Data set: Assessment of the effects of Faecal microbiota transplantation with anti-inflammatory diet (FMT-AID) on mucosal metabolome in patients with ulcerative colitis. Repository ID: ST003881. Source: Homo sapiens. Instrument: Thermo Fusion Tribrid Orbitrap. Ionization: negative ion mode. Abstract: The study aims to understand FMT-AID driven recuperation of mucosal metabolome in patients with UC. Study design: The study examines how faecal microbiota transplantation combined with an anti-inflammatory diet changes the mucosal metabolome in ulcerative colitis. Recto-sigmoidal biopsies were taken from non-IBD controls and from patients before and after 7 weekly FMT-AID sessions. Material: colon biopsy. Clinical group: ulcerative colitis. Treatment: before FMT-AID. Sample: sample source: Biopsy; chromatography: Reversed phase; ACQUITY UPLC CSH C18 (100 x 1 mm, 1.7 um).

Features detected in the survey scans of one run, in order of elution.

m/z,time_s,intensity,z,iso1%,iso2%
174.961,385,9.1e3,-,-,-
135.902,385,8.2e3,-,-,-
153.030,385,5.3e3,-,-,-
252.916,385,4.9e3,-,-,-
514.894,386,1.7e4,-,-,-
259.934,386,1.1e4,-,-,-
426.561,386,8.4e3,-,-,-
224.999,386,7.1e3,-,-,-
433.872,386,6.3e3,-,-,-
174.887,386,5.8e3,-,-,-
129.976,388,1.0e5,-,-,-
102.957,388,5.8e4,-,-,-
173.926,388,3.1e4,-,-,-
437.849,388,1.0e4,-,-,-
112.988,388,9.2e3,-,-,-
314.874,388,6.3e3,-,-,-
351.905,388,6.1e3,-,-,-
379.922,388,6.0e3,-,-,-
248.961,390,1.1e5,-,-,-
318.146,390,3.2e4,-,-,-
328.904,390,1.9e4,-,-,-
258.916,390,1.4e4,-,-,-
902.438,390,1.1e4,-,-,-
576.864,390,1.1e4,-,-,-
162.934,390,9.4e3,-,-,-
273.034,390,8.4e3,-,-,-
174.931,390,7.7e3,-,-,-
175.061,390,6.9e3,-,-,-
427.859,390,6.3e3,-,-,-
91.235,390,6.3e3,-,-,-
84.990,390,6.2e3,-,-,-
288.937,390,5.8e3,-,-,-
254.982,390,5.0e3,-,-,-
210.041,392,1.6e4,-,-,-
143.935,392,8.8e3,-,-,-
130.983,392,5.2e3,-,-,-
181.977,392,5.0e3,-,-,-
140.035,393,1.5e4,-,-,-
277.877,393,8.6e3,-,-,-
195.066,393,7.1e3,-,-,-
160.939,393,7.1e3,-,-,-
231.871,393,6.9e3,-,-,-
421.013,395,3.1e4,-,-,-
438.003,395,1.5e4,-,-,-
898.501,395,1.0e4,-,-,-
225.113,395,7.7e3,-,-,-
176.035,395,6.2e3,-,-,-
90.994,397,3.6e4,-,-,-
312.157,397,2.5e4,-,-,-
428.252,397,2.3e4,-,-,-
769.860,397,1.4e4,-,-,-
199.007,397,1.3e4,-,-,-
784.151,397,8.9e3,-,-,-
171.947,397,8.4e3,-,-,-
159.979,397,6.3e3,-,-,-
195.989,397,6.1e3,-,-,-
758.869,399,8.5e4,2,89,-
325.537,399,1.2e4,-,-,-
439.068,399,1.2e4,-,-,-
661.782,401,5.2e4,2,82,-
262.033,401,2.4e4,-,-,-
450.080,401,1.5e4,-,-,-
406.031,401,1.4e4,-,-,-
607.078,401,1.3e4,-,-,-
669.765,401,1.2e4,-,-,-
431.234,401,9.4e3,-,-,-
327.072,401,9.2e3,-,-,-
305.018,401,8.7e3,-,-,-
330.921,401,5.9e3,-,-,-
229.012,401,5.2e3,-,-,-
818.891,402,4.4e4,2,89,-
112.999,402,2.1e4,-,-,-
279.024,402,2.0e4,-,-,-
316.532,402,1.4e4,-,-,-
444.247,402,1.3e4,-,-,-
261.125,402,9.0e3,-,-,-
402.134,402,8.6e3,-,-,-
140.012,402,6.1e3,-,-,-
387.225,404,1.1e5,1,17,-
188.093,404,1.0e5,-,-,-
178.949,404,2.9e4,-,-,-
196.985,404,2.0e4,-,-,-
166.924,404,1.9e4,-,-,-
455.213,404,8.9e3,-,-,-
132.012,404,7.0e3,-,-,-
91.013,406,4.5e4,-,-,-
376.152,406,4.4e4,-,-,-
149.024,406,4.2e4,-,-,-
181.048,406,3.4e4,-,-,-
332.125,406,2.6e4,-,-,-
632.225,406,1.5e4,-,-,-
89.033,406,1.1e4,-,-,-
316.888,406,8.0e3,-,-,-
338.969,406,7.9e3,-,-,-
327.859,406,7.3e3,-,-,-
174.981,406,6.9e3,-,-,-
143.935,406,5.8e3,-,-,-
214.109,406,5.5e3,-,-,-
157.012,408,4.8e4,-,-,-
150.056,408,1.6e4,-,-,-
